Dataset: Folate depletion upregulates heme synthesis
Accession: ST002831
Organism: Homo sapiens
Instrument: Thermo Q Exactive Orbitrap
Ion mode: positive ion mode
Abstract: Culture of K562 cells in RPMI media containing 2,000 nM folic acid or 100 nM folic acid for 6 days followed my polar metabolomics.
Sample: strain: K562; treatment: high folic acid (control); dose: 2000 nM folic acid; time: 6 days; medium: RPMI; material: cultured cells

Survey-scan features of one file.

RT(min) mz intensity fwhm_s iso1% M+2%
0.19 74.079 1.6e5 11 - -
0.19 119.086 1.1e5 6 - -
0.24 130.159 1.1e6 9 - -
0.27 146.981 1.8e5 88 - -
0.29 74.114 2.0e5 12 - -
0.34 144.982 3.7e5 94 - -
0.44 113.108 1.2e6 11 - -
0.47 74.094 4.1e5 15 - -
0.47 72.081 3.1e5 70 - -
0.47 74.114 1.9e5 12 - -
0.52 128.954 7.1e5 27 - -
0.52 119.086 1.4e5 18 - -
0.57 113.107 1.4e6 8 - -
0.87 124.087 4.7e5 11 - -
0.89 128.954 6.7e5 24 - -
0.99 114.092 6.1e5 45 - -
0.99 111.092 6.0e5 9 - -
0.99 74.080 2.2e5 10 - -
0.99 337.296 1.0e5 94 - -
1.39 119.090 1.3e5 89 - -
1.43 128.954 6.2e5 20 - -
1.54 237.196 8.2e5 89 - -
1.57 627.534 1.3e6 9 - -
1.57 625.520 9.3e5 9 - -
1.61 764.522 1.3e6 13 66 -
1.61 603.536 1.2e6 9 - -
1.61 385.274 9.9e5 15 - -
1.61 930.426 9.8e5 9 76 -
1.61 885.368 9.6e5 9 - -
1.61 740.522 8.6e5 15 - -
1.61 788.545 8.0e5 9 - -
1.61 880.587 8.0e5 13 - -
1.61 774.541 6.9e5 11 - -
1.61 902.576 6.8e5 9 - -
1.61 722.510 6.4e5 17 - -
1.61 778.573 5.7e5 9 - -
1.61 864.645 5.7e5 11 - -
1.61 369.352 4.4e5 17 - -
1.61 441.788 3.3e5 9 - -
1.65 790.568 1.6e6 13 - -
